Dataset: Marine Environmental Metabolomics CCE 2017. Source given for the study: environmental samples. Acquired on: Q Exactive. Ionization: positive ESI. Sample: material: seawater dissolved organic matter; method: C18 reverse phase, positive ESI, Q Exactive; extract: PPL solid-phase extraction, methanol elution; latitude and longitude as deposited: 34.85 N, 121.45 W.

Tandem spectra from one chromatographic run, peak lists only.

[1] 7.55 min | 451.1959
mass = 95.0493; 107.0858; 109.0650; 121.1016; 145.1017; 157.1019; 159.1175; 161.0964; 171.1166; 173.0966; 177.0915; 295.1324; 373.1658; 387.1811; 419.1714; 433.1795; 447.3483; 451.2021
Abundance = 102; 103; 101; 95; 120; 91; 96; 105; 108; 97; 97; 92; 98; 93; 162; 127; 97; 999

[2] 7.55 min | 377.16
mass = 119.0856; 157.1015; 229.1216; 243.1382; 271.1346; 271.1681; 281.1536; 285.1483; 299.1275; 299.1638; 313.1795; 317.1384; 331.1905; 345.1330; 345.1708; 359.1475; 359.1855; 377.1572
Abundance = 75; 73; 73; 79; 75; 92; 78; 85; 79; 122; 93; 86; 85; 111; 92; 87; 183; 999

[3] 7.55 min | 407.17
mass = 107.0856; 119.0857; 171.1172; 173.0964; 241.1231; 255.1375; 283.1321; 311.1638; 329.1373; 329.1736; 335.1832; 343.1903; 357.1693; 371.1849; 375.1401; 389.1527; 389.2014; 407.1671
Abundance = 96; 106; 95; 96; 102; 116; 112; 105; 125; 100; 224; 144; 103; 98; 143; 124; 128; 999

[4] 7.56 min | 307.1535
mass = 145.1013; 159.1170; 161.0962; 173.0962; 173.1327; 187.1119; 201.1278; 205.1230; 215.1076; 229.1227; 233.1165; 247.1331; 261.1486; 271.1686; 275.1285; 289.1437; 289.1797; 307.1520
Abundance = 97; 102; 80; 182; 101; 127; 125; 76; 81; 129; 125; 145; 102; 74; 108; 131; 138; 999

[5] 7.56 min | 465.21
mass = 83.0493; 105.0702; 107.0858; 121.1015; 123.0807; 157.1014; 161.0966; 175.0756; 281.1539; 313.1435; 327.1593; 387.1822; 415.1775; 433.1460; 433.1897; 447.2012; 447.3490; 465.2164
Abundance = 169; 170; 172; 152; 188; 157; 144; 148; 170; 164; 144; 192; 159; 177; 178; 191; 152; 999

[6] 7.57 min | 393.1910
mass = 119.0857; 157.1015; 185.0968; 227.1079; 241.1239; 255.1380; 269.1536; 283.1332; 297.1487; 315.1586; 329.1756; 333.1704; 343.1550; 357.1698; 361.1255; 361.1664; 375.1807; 393.1909
Abundance = 162; 162; 164; 175; 204; 175; 224; 176; 197; 274; 195; 205; 202; 178; 192; 243; 296; 999

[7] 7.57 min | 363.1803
mass = 107.0858; 157.1013; 159.1169; 171.1178; 225.1284; 229.1225; 243.1379; 257.1539; 271.1692; 285.1486; 299.1642; 303.1593; 317.1749; 327.1592; 331.1545; 345.1699; 345.2079; 363.1799
Abundance = 200; 210; 184; 179; 217; 196; 265; 248; 239; 338; 343; 244; 288; 211; 261; 403; 187; 999

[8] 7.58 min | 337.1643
mass = 107.0857; 159.1170; 171.1171; 185.1323; 189.0917; 213.1280; 217.1226; 231.1384; 235.1330; 245.1171; 259.1338; 273.1487; 291.1597; 301.1433; 305.1380; 319.1541; 319.1906; 337.1634
Abundance = 215; 212; 292; 220; 235; 220; 298; 300; 212; 208; 317; 286; 276; 207; 318; 440; 271; 999

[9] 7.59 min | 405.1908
mass = 107.0857; 119.0857; 121.1013; 133.1015; 145.1016; 173.0961; 281.1534; 299.1640; 309.1482; 327.1590; 341.1754; 345.1707; 359.1865; 369.1671; 373.1245; 373.1654; 387.1797; 405.1905
Abundance = 113; 149; 99; 102; 110; 98; 172; 121; 108; 152; 122; 111; 108; 112; 132; 141; 205; 999

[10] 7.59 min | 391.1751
mass = 149.0237; 157.1012; 253.1222; 267.1384; 271.1329; 285.1487; 295.1326; 299.1274; 299.1641; 313.1430; 327.1594; 331.1546; 341.1388; 345.1697; 359.1486; 373.1616; 373.2066; 391.1739
Abundance = 821; 93; 88; 98; 93; 113; 88; 87; 109; 152; 88; 102; 113; 100; 141; 152; 148; 999

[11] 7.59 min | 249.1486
mass = 95.0493; 107.0856; 111.0806; 119.0858; 133.1013; 147.1172; 161.0965; 161.1330; 171.1169; 175.1121; 189.0908; 189.1276; 203.1072; 203.1437; 207.1380; 231.1023; 231.1382; 249.1488
Abundance = 999; 119; 118; 93; 82; 75; 125; 77; 79; 85; 149; 151; 118; 112; 104; 96; 140; 456

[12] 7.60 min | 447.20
mass = 93.0700; 95.0494; 95.0860; 107.0856; 109.0651; 119.0859; 121.1016; 133.1012; 135.0806; 185.0965; 185.1325; 239.1438; 281.1535; 351.1598; 369.1699; 383.1842; 415.1785; 429.1895
Abundance = 797; 767; 761; 958; 705; 814; 621; 612; 625; 681; 629; 608; 638; 642; 774; 650; 999; 902
